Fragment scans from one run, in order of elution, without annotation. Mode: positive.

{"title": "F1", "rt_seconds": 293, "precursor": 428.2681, "m_z": [145.100, 147.117, 159.117, 213.165, 227.180, 245.154, 261.181, 319.241, 337.250, 355.263, 356.267, 357.271, 373.273, 393.208, 411.219], "ab": [3, 2, 2, 2, 3, 4, 2, 3, 5, 100, 33, 5, 6, 3, 6]}

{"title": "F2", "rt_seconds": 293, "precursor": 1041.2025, "m_z": [86.096, 136.077, 355.262, 356.262, 373.273, 374.275, 375.280, 391.284, 467.274, 614.403, 614.901, 623.408, 623.911, 624.404, 632.413, 632.912, 633.414, 633.919, 634.419, 799.576, 800.581, 801.578, 817.582, 818.581, 819.583, 836.556, 837.057, 837.509, 837.573, 838.059, 838.527, 855.531, 856.529, 857.542, 858.544, 859.514], "ab": [3, 3, 34, 5, 59, 12, 4, 7, 3, 3, 4, 23, 13, 5, 100, 56, 29, 9, 4, 6, 5, 3, 31, 17, 4, 8, 10, 6, 3, 4, 5, 60, 26, 7, 3, 3]}

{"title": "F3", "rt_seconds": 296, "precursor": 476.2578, "m_z": [109.104, 145.096, 161.132, 162.135, 177.133, 195.173, 227.182, 245.157, 247.178, 259.172, 286.145, 335.126, 355.261, 356.267, 357.275, 369.186, 374.304, 389.152, 420.728, 424.282, 429.228, 431.285, 432.283, 433.280, 436.731, 437.238, 447.082, 447.241, 448.226, 448.260, 454.260, 456.242, 456.746, 465.255, 466.253, 473.304], "ab": [4, 7, 4, 5, 7, 4, 4, 9, 4, 4, 4, 4, 100, 33, 5, 4, 5, 4, 4, 4, 17, 5, 15, 10, 4, 4, 4, 38, 4, 5, 4, 7, 6, 74, 29, 7]}

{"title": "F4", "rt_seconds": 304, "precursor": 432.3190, "m_z": [76.040, 77.036, 90.976, 93.073, 95.085, 97.098, 107.965, 120.003, 120.080, 121.100, 136.066, 136.919, 137.130, 206.926, 214.110, 215.182, 225.059, 228.944, 229.007, 265.270, 266.852, 270.915, 295.233, 318.205, 321.255, 339.265, 374.191, 374.972, 381.312, 405.231, 416.310, 419.072], "ab": [75, 44, 74, 40, 56, 62, 56, 45, 82, 52, 42, 36, 56, 49, 58, 100, 74, 53, 41, 52, 36, 47, 47, 37, 71, 59, 55, 34, 44, 37, 67, 52]}

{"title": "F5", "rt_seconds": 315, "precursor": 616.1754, "m_z": [85.072, 158.962, 186.967, 195.963, 210.913, 215.900, 232.909, 243.940, 262.930, 274.961, 279.152, 283.913, 285.955, 296.893, 301.007, 309.947, 328.152, 331.952, 336.956, 366.936, 376.848, 383.335, 390.998, 413.965, 415.978, 420.771, 425.082, 477.996, 518.214, 540.017, 546.032, 557.169, 558.015, 569.307, 611.327, 616.180], "ab": [66, 33, 45, 38, 44, 41, 42, 37, 55, 39, 34, 39, 39, 38, 49, 32, 44, 39, 42, 33, 49, 37, 38, 49, 40, 34, 33, 100, 33, 48, 53, 84, 87, 32, 48, 82]}

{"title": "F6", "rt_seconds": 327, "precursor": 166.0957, "m_z": [77.040, 79.053, 80.047, 84.960, 103.052, 120.078, 121.030, 121.091, 123.000, 124.089], "ab": [6, 7, 11, 100, 15, 17, 6, 10, 9, 14]}

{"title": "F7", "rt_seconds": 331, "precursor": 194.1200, "m_z": [77.039, 84.960, 107.049, 135.045, 135.094, 136.046, 139.038, 145.957, 167.014, 170.957, 188.924], "ab": [7, 16, 64, 100, 8, 21, 10, 6, 6, 8, 7]}

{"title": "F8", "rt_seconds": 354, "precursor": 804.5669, "m_z": [357.279, 415.282, 416.285, 433.293, 434.295, 608.419], "ab": [4, 100, 19, 17, 3, 2]}

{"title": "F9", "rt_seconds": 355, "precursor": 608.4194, "m_z": [175.146, 195.139, 215.178, 229.199, 243.212, 247.170, 261.189, 275.201, 339.270, 357.279, 358.282, 359.285, 394.263, 403.269, 403.770, 412.272, 412.769, 413.240, 421.275, 431.247, 432.252, 433.256, 449.259, 450.266, 467.269, 468.271, 590.406], "ab": [2, 2, 3, 3, 2, 2, 3, 3, 7, 100, 28, 7, 2, 4, 2, 3, 2, 3, 3, 16, 7, 2, 29, 7, 16, 2, 3]}

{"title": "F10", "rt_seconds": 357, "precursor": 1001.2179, "m_z": [357.279, 358.281, 375.290, 394.770, 412.275, 421.277, 534.226, 590.413, 590.915, 599.419, 599.919, 608.422, 608.923, 609.422, 609.926, 610.415, 610.925, 805.503, 823.543, 824.534, 825.537], "ab": [17, 5, 4, 2, 3, 2, 2, 2, 2, 9, 5, 100, 86, 41, 13, 5, 3, 2, 7, 4, 3]}

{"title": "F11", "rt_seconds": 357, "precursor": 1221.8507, "m_z": [437.264, 438.270, 439.272, 455.275, 823.540, 824.544, 825.544, 826.545, 827.538, 828.545, 829.557, 830.559, 831.564, 832.564], "ab": [82, 22, 6, 2, 7, 15, 17, 5, 5, 2, 100, 52, 13, 5]}

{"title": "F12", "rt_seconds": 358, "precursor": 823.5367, "m_z": [109.099, 119.088, 178.118, 202.213, 202.997, 206.065, 282.109, 371.185, 411.199, 417.285, 431.114, 431.258, 432.267, 434.223, 437.191, 437.264, 447.190, 449.256, 450.275, 451.268, 456.295, 467.269, 491.225, 537.809, 591.849, 606.312, 618.891, 627.393, 627.885, 628.074, 628.384, 628.894, 629.398, 629.891, 810.445, 823.536], "ab": [4, 4, 4, 3, 3, 4, 3, 3, 3, 5, 3, 15, 6, 3, 7, 20, 3, 8, 6, 3, 3, 6, 3, 3, 3, 4, 4, 18, 5, 5, 3, 3, 3, 3, 3, 100]}

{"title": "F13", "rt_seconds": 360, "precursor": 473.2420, "m_z": [80.947, 82.944, 121.103, 174.948, 232.905, 257.190, 269.173, 281.103, 301.043, 327.106, 357.027, 371.175, 395.216, 396.241, 404.226, 404.722, 413.238, 415.277, 416.288, 416.371, 431.239, 433.242, 433.286, 437.259, 438.242, 440.254, 447.193, 449.254, 450.240, 453.018, 457.253, 467.267], "ab": [100, 25, 9, 8, 7, 12, 9, 8, 11, 13, 10, 11, 16, 5, 12, 7, 40, 31, 22, 9, 49, 6, 8, 45, 8, 7, 8, 27, 7, 8, 8, 24]}

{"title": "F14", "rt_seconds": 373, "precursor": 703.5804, "m_z": [81.070, 84.064, 86.097, 104.105, 128.952, 153.051, 158.968, 184.072, 185.077, 191.955, 196.975, 218.073, 226.947, 231.082, 235.132, 252.881, 270.900, 294.935, 298.879, 372.846, 384.951, 424.889, 426.872, 436.879, 441.268, 446.897, 532.891, 543.181, 553.149, 584.992, 603.951, 625.172, 641.391, 644.015, 645.045, 682.997], "ab": [4, 5, 4, 4, 3, 3, 7, 100, 13, 3, 4, 4, 3, 3, 4, 4, 4, 3, 3, 4, 3, 4, 5, 3, 5, 4, 4, 5, 3, 3, 3, 3, 4, 22, 4, 3]}

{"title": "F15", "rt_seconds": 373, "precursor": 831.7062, "m_z": [90.979, 104.103, 124.999, 148.953, 158.950, 164.927, 184.073, 185.079, 200.958, 202.074, 216.927, 284.955, 296.896, 339.300, 346.875, 352.903, 366.882, 377.118, 438.190, 472.158, 488.943, 492.918, 501.329, 503.722, 547.228, 557.845, 558.968, 574.948, 577.830, 610.743, 632.206, 684.432, 707.000, 722.869, 829.038, 831.694], "ab": [5, 5, 6, 6, 5, 7, 100, 10, 11, 5, 4, 4, 5, 6, 4, 7, 6, 5, 4, 4, 6, 4, 5, 6, 10, 4, 4, 4, 9, 7, 5, 4, 5, 4, 4, 5]}

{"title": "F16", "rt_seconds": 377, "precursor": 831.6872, "m_z": [125.001, 174.956, 184.073, 185.083, 205.044, 217.947, 226.950, 234.904, 252.259, 304.907, 310.924, 352.899, 357.364, 362.919, 405.201, 451.202, 453.175, 459.100, 488.908, 513.065, 556.866, 582.766, 609.119, 613.256, 615.006, 630.617, 633.697, 652.641, 654.604, 658.088, 726.945, 777.001, 796.866, 828.639, 829.018, 831.694], "ab": [10, 5, 100, 12, 4, 3, 6, 3, 3, 3, 6, 3, 4, 3, 3, 3, 4, 3, 4, 3, 3, 3, 4, 3, 3, 3, 3, 5, 4, 3, 3, 3, 3, 3, 7, 5]}

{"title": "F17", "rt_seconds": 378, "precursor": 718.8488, "m_z": [90.979, 128.954, 147.002, 158.963, 174.952, 184.074, 184.887, 200.955, 210.995, 226.960, 238.931, 239.240, 240.240, 307.194, 315.075, 338.066, 349.058, 373.183, 378.925, 403.906, 446.906, 511.234, 535.072, 579.539, 616.628, 654.130, 715.404], "ab": [7, 8, 7, 19, 7, 100, 5, 5, 8, 10, 8, 9, 4, 11, 7, 6, 6, 7, 13, 5, 5, 6, 7, 9, 6, 11, 4]}

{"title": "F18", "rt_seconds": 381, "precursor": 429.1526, "m_z": [88.954, 90.977, 102.062, 119.085, 128.952, 132.091, 151.990, 158.962, 159.113, 160.968, 215.176, 217.145, 226.957, 250.176, 265.249, 295.743, 296.774, 304.954, 305.077, 306.879, 311.293, 313.310, 314.248, 315.189, 345.828, 361.326, 372.298, 376.172, 383.311, 426.302, 427.388], "ab": [8, 27, 11, 7, 6, 9, 10, 9, 11, 11, 9, 10, 30, 13, 13, 7, 7, 7, 8, 5, 100, 10, 7, 9, 10, 8, 8, 9, 14, 7, 9]}

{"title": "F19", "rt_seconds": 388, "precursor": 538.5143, "m_z": [123.117, 128.954, 176.069, 184.071, 196.790, 199.231, 200.954, 201.954, 226.042, 233.076, 236.228, 256.264, 264.269, 265.271, 282.282, 295.049, 307.158, 311.292, 312.049, 335.210, 343.137, 391.198, 433.973, 462.474, 502.500, 536.437], "ab": [2, 4, 4, 2, 3, 3, 30, 3, 3, 3, 4, 11, 100, 36, 6, 4, 6, 3, 2, 3, 2, 2, 3, 3, 2, 3]}

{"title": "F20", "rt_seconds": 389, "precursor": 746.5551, "m_z": [104.105, 123.094, 138.059, 146.956, 148.952, 149.129, 179.106, 184.072, 184.886, 200.952, 201.953, 226.946, 242.943, 247.182, 249.251, 266.266, 282.279, 336.319, 336.932, 388.849, 404.912, 474.822, 476.215, 529.979, 536.982, 545.296, 559.485, 560.505, 581.124, 582.887, 602.499, 605.548, 606.551, 618.916, 650.921, 744.497], "ab": [8, 6, 6, 6, 6, 8, 10, 100, 8, 35, 6, 11, 9, 8, 6, 7, 8, 7, 9, 7, 13, 7, 8, 7, 6, 7, 11, 10, 7, 7, 6, 44, 14, 6, 8, 9]}

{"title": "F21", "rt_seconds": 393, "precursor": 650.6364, "m_z": [83.086, 88.105, 91.979, 128.959, 139.070, 148.954, 158.979, 174.953, 184.072, 184.889, 201.959, 205.089, 242.844, 242.936, 252.273, 253.268, 253.304, 264.270, 265.276, 282.282, 304.225, 310.920, 312.154, 355.121, 360.318, 377.251, 379.015, 443.310, 556.876, 579.208, 606.161, 632.641, 647.407, 648.627], "ab": [7, 3, 6, 10, 8, 5, 9, 13, 8, 7, 6, 5, 6, 5, 19, 7, 9, 100, 6, 23, 7, 8, 8, 5, 5, 8, 7, 6, 5, 4, 4, 9, 5, 8]}

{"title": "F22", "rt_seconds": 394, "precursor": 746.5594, "m_z": [141.090, 158.965, 184.073, 185.082, 200.954, 201.958, 226.952, 246.034, 248.249, 264.265, 268.276, 270.998, 282.281, 308.297, 336.928, 359.842, 364.922, 364.959, 377.236, 409.184, 416.896, 430.834, 472.832, 490.166, 524.260, 550.927, 564.530, 569.989, 601.516, 605.556, 606.550, 619.619, 671.374, 682.042, 684.477, 744.443], "ab": [4, 8, 100, 7, 15, 6, 15, 7, 7, 15, 6, 4, 4, 4, 11, 5, 4, 4, 4, 4, 5, 5, 6, 5, 4, 7, 7, 4, 4, 35, 18, 4, 5, 4, 5, 4]}

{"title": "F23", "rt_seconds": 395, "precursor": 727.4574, "m_z": [86.097, 90.976, 184.073, 184.890, 185.077, 200.956, 216.941, 252.878, 270.204, 275.155, 282.259, 317.898, 318.868, 322.968, 351.140, 370.928, 387.217, 388.838, 415.296, 442.298, 454.830, 456.838, 458.862, 477.203, 542.489, 543.495, 591.528, 659.315, 666.485, 667.486, 668.472, 685.434, 724.230, 724.957, 725.512, 727.457], "ab": [15, 9, 100, 8, 9, 5, 4, 3, 3, 4, 4, 3, 4, 4, 4, 5, 4, 5, 6, 4, 4, 3, 8, 3, 39, 8, 4, 5, 21, 6, 6, 5, 4, 4, 5, 31]}

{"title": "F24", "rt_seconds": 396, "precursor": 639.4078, "m_z": [90.972, 140.068, 226.961, 229.958, 242.915, 255.237, 258.979, 283.275, 301.144, 311.201, 316.173, 336.926, 370.172, 376.193, 427.162, 437.193, 455.194, 462.904, 534.247, 570.924, 593.322, 610.839, 636.404, 636.515, 637.113, 639.412], "ab": [5, 5, 9, 9, 7, 6, 8, 6, 6, 4, 7, 6, 8, 5, 5, 6, 7, 7, 14, 5, 5, 6, 6, 10, 4, 100]}

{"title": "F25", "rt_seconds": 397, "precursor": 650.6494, "m_z": [90.977, 95.086, 109.064, 120.084, 124.120, 174.951, 200.948, 226.949, 242.944, 251.066, 252.268, 263.096, 264.268, 265.270, 272.042, 282.110, 282.278, 283.280, 310.842, 311.832, 385.264, 431.218, 444.777, 445.173, 488.442, 556.892, 582.495, 602.600, 611.158, 618.549, 632.635, 633.634, 634.634, 648.441], "ab": [13, 9, 7, 5, 8, 8, 7, 7, 5, 11, 23, 6, 100, 69, 4, 4, 52, 6, 4, 5, 6, 4, 5, 5, 5, 8, 7, 5, 7, 5, 8, 5, 5, 7]}

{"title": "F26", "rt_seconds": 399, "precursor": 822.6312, "m_z": [83.086, 86.097, 90.976, 98.982, 127.155, 146.985, 184.074, 185.077, 186.078, 204.085, 217.162, 226.954, 228.951, 264.266, 305.976, 333.229, 336.904, 343.275, 404.917, 513.215, 540.808, 628.594, 640.604, 642.578, 644.586, 697.507, 753.595, 755.600, 762.556, 764.581, 765.035, 765.588, 766.570, 767.582, 818.683, 822.641], "ab": [3, 3, 3, 3, 4, 5, 100, 21, 17, 3, 3, 6, 3, 5, 3, 3, 3, 3, 3, 4, 3, 4, 4, 11, 4, 3, 6, 4, 4, 5, 3, 3, 15, 4, 5, 33]}

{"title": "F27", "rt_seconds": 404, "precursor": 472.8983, "m_z": [108.041, 200.951, 226.878, 298.113, 333.084, 336.933, 384.778, 445.234, 452.364, 453.337, 458.366, 471.271, 471.307, 471.366], "ab": [6, 100, 7, 9, 6, 9, 4, 10, 8, 8, 6, 11, 12, 7]}

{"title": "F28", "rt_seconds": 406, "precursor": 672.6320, "m_z": [90.977, 123.046, 181.083, 186.076, 195.033, 200.953, 247.248, 250.157, 252.268, 262.142, 264.270, 264.936, 273.177, 287.000, 293.296, 310.923, 329.209, 336.929, 352.841, 387.777, 400.841, 400.904, 417.031, 423.805, 500.526, 505.350, 534.845, 574.415, 595.159, 608.312, 620.395, 669.429, 669.962, 670.326, 670.419, 672.627], "ab": [7, 6, 8, 8, 7, 60, 7, 6, 7, 5, 10, 7, 6, 10, 6, 6, 7, 7, 5, 6, 5, 7, 5, 5, 6, 5, 5, 5, 6, 6, 8, 6, 8, 5, 10, 100]}

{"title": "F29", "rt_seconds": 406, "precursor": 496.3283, "m_z": [83.062, 90.976, 106.952, 158.964, 175.032, 184.889, 222.978, 226.872, 226.953, 248.805, 259.169, 296.197, 304.255, 359.228, 406.232, 407.339, 434.107, 437.244, 437.514, 449.122, 493.424, 493.795, 494.317, 494.463, 494.570, 496.332], "ab": [20, 23, 12, 52, 9, 6, 7, 8, 99, 5, 8, 10, 8, 9, 6, 5, 10, 6, 6, 7, 6, 5, 7, 7, 6, 100]}

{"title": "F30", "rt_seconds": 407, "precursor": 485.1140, "m_z": [80.947, 81.071, 90.974, 107.966, 128.952, 161.020, 183.068, 184.889, 216.940, 221.021, 232.920, 253.225, 255.236, 256.237, 268.292, 287.129, 346.785, 348.283, 437.269, 445.280, 482.285, 483.329, 483.473, 485.110], "ab": [15, 30, 32, 27, 87, 27, 24, 25, 23, 24, 31, 26, 32, 23, 15, 26, 33, 20, 37, 23, 22, 26, 25, 100]}

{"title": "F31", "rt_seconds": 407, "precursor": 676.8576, "m_z": [90.975, 120.988, 139.066, 158.955, 160.957, 200.953, 212.932, 262.870, 264.269, 269.178, 278.292, 287.231, 292.299, 293.207, 294.939, 296.988, 299.017, 310.933, 312.834, 313.094, 332.174, 335.142, 336.924, 337.937, 404.917, 424.771, 438.200, 477.371, 532.172, 537.522, 541.367, 639.166, 672.640, 673.623, 674.562, 674.633], "ab": [12, 6, 6, 9, 6, 100, 5, 5, 9, 7, 5, 6, 11, 6, 6, 5, 5, 7, 6, 6, 5, 5, 26, 5, 6, 8, 5, 7, 6, 5, 8, 6, 6, 44, 11, 22]}

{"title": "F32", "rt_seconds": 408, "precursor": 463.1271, "m_z": [90.977, 106.965, 107.082, 147.067, 151.037, 158.960, 184.889, 191.000, 207.030, 209.012, 223.065, 224.068, 225.042, 226.046, 227.040, 228.047, 252.254, 267.001, 268.873, 281.051, 282.057, 283.044, 285.008, 286.007, 299.060, 300.056, 301.053, 309.127, 329.160, 355.123, 363.266, 393.228, 395.255, 401.301, 461.286, 461.341], "ab": [24, 13, 11, 9, 8, 11, 17, 10, 22, 12, 100, 19, 59, 21, 18, 10, 8, 24, 12, 53, 13, 22, 34, 20, 41, 49, 11, 9, 11, 9, 9, 8, 10, 8, 9, 14]}

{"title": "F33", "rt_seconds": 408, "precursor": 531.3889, "m_z": [90.976, 138.058, 158.964, 159.035, 161.018, 184.891, 200.954, 226.952, 262.865, 268.963, 283.261, 284.259, 284.293, 284.843, 329.177, 331.255, 348.789, 363.092, 415.332, 471.419, 473.362, 485.243, 487.293, 488.407, 494.280, 498.993, 528.550, 529.512, 531.388], "ab": [13, 3, 18, 7, 5, 5, 7, 5, 4, 4, 4, 6, 5, 5, 5, 3, 4, 3, 5, 4, 4, 4, 4, 5, 5, 5, 5, 4, 100]}

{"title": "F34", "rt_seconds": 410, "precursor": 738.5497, "m_z": [89.059, 90.976, 104.994, 164.005, 184.075, 185.076, 200.954, 221.227, 226.951, 242.948, 248.858, 336.925, 348.191, 401.204, 422.819, 441.322, 558.477, 567.196, 567.809, 575.501, 579.581, 599.479, 600.163, 600.500, 611.169, 672.618, 673.146, 673.632, 682.457, 683.488, 693.512, 695.448, 735.489, 735.569, 736.491, 738.549], "ab": [4, 10, 5, 11, 74, 20, 9, 5, 11, 5, 5, 5, 5, 4, 4, 4, 7, 7, 5, 8, 5, 7, 4, 5, 5, 6, 5, 13, 5, 6, 5, 5, 13, 6, 8, 100]}

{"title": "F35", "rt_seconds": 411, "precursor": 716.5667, "m_z": [81.068, 85.030, 107.086, 170.028, 174.953, 184.073, 185.075, 200.952, 224.889, 226.952, 242.948, 252.268, 253.268, 264.270, 264.309, 265.270, 266.279, 272.253, 282.275, 310.929, 372.970, 378.914, 400.317, 483.367, 507.488, 518.497, 519.504, 536.502, 575.467, 575.507, 576.510, 577.507, 578.530, 578.689, 622.974, 714.539], "ab": [8, 6, 5, 5, 20, 100, 6, 8, 5, 8, 7, 28, 8, 39, 5, 16, 11, 5, 7, 9, 5, 11, 8, 5, 7, 25, 7, 8, 9, 8, 7, 11, 15, 6, 5, 5]}

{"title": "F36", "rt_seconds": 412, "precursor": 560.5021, "m_z": [83.058, 128.957, 179.064, 185.888, 210.182, 216.922, 218.132, 218.919, 220.932, 226.948, 255.296, 256.954, 264.262, 291.905, 297.066, 312.875, 315.256, 357.151, 369.268, 387.106, 389.214, 503.289, 503.400, 513.216, 530.839, 557.365, 557.577, 557.622, 560.503], "ab": [5, 5, 7, 3, 7, 4, 6, 7, 7, 8, 8, 7, 5, 4, 7, 3, 5, 4, 4, 5, 5, 7, 5, 7, 5, 4, 4, 4, 100]}

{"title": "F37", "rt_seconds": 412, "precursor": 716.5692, "m_z": [83.087, 86.096, 113.135, 136.049, 174.956, 184.073, 200.950, 205.067, 226.950, 242.937, 252.265, 252.876, 252.967, 264.267, 265.272, 272.259, 282.277, 308.965, 310.840, 310.926, 320.858, 377.241, 388.854, 414.789, 507.503, 518.497, 519.440, 520.501, 536.499, 568.364, 575.497, 576.513, 577.514, 578.533, 579.531, 683.445], "ab": [7, 6, 6, 6, 11, 85, 11, 7, 6, 12, 25, 6, 7, 100, 35, 17, 6, 7, 7, 23, 9, 7, 9, 8, 8, 34, 6, 6, 19, 11, 18, 6, 15, 11, 6, 7]}

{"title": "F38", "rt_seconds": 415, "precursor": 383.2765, "m_z": [83.060, 117.068, 123.116, 145.100, 149.132, 163.115, 184.072, 184.883, 211.110, 236.240, 241.185, 323.147, 324.129, 324.974, 342.360, 345.217, 367.099, 381.263, 383.279], "ab": [6, 6, 8, 5, 8, 4, 5, 6, 6, 4, 5, 4, 6, 5, 4, 6, 8, 5, 100]}

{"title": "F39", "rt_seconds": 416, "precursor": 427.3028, "m_z": [90.977, 127.111, 129.030, 149.099, 151.039, 152.042, 158.964, 167.101, 171.001, 189.022, 221.107, 226.953, 231.085, 261.108, 301.141, 302.149, 315.117, 315.150, 325.322, 333.071, 357.141, 367.201, 425.215, 425.287, 427.302], "ab": [72, 6, 4, 5, 5, 7, 49, 9, 5, 4, 4, 33, 4, 5, 21, 3, 14, 4, 4, 3, 5, 6, 4, 21, 100]}

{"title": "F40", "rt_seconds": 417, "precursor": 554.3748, "m_z": [80.949, 99.114, 158.964, 200.957, 216.916, 218.920, 221.075, 226.948, 250.950, 264.270, 264.929, 265.268, 276.214, 282.278, 284.297, 294.160, 298.307, 319.055, 352.831, 352.923, 355.064, 360.029, 428.248, 502.493, 505.257, 515.519, 521.856, 524.171, 524.361, 525.361, 551.465, 551.629, 552.283, 552.442, 552.636, 554.373], "ab": [15, 10, 18, 10, 9, 9, 7, 19, 8, 31, 9, 11, 9, 8, 8, 9, 8, 8, 8, 14, 11, 7, 15, 8, 8, 9, 10, 14, 7, 9, 15, 71, 10, 8, 10, 100]}

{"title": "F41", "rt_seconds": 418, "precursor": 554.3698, "m_z": [172.954, 179.917, 215.014, 226.954, 229.138, 252.273, 264.268, 265.267, 267.043, 279.197, 282.280, 293.176, 302.827, 309.139, 315.183, 318.308, 326.236, 352.893, 379.210, 403.201, 419.303, 427.239, 509.279, 518.493, 520.513, 521.390, 521.506, 536.503, 551.158, 551.326, 551.631, 551.723, 552.361, 552.507, 552.642, 554.377], "ab": [5, 6, 7, 26, 5, 11, 28, 16, 6, 5, 6, 6, 5, 7, 5, 7, 6, 5, 7, 7, 5, 6, 8, 6, 7, 5, 5, 6, 6, 5, 25, 5, 9, 6, 7, 100]}

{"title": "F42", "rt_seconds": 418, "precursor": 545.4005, "m_z": [80.945, 88.938, 89.056, 93.030, 140.069, 158.968, 179.100, 184.890, 200.952, 202.958, 226.875, 237.030, 252.870, 257.260, 273.890, 282.179, 283.266, 285.292, 287.304, 294.220, 297.243, 312.295, 331.223, 334.211, 343.222, 348.862, 362.857, 375.328, 475.357, 477.367, 517.696, 542.568, 543.214, 543.464, 543.550, 545.401], "ab": [10, 13, 9, 13, 11, 9, 11, 10, 14, 9, 30, 14, 8, 22, 10, 14, 9, 10, 9, 11, 8, 18, 13, 8, 9, 11, 10, 10, 11, 8, 11, 26, 10, 15, 12, 100]}

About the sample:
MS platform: maXis
This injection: medium: fecal culture medium with bile salts; extract: methanol; run type: medium control; time: 72 h anaerobic incubation; strain: Fusobacterium sp. CM21; method: polar C18 reverse phase, positive ESI, maXis Q-ToF
Data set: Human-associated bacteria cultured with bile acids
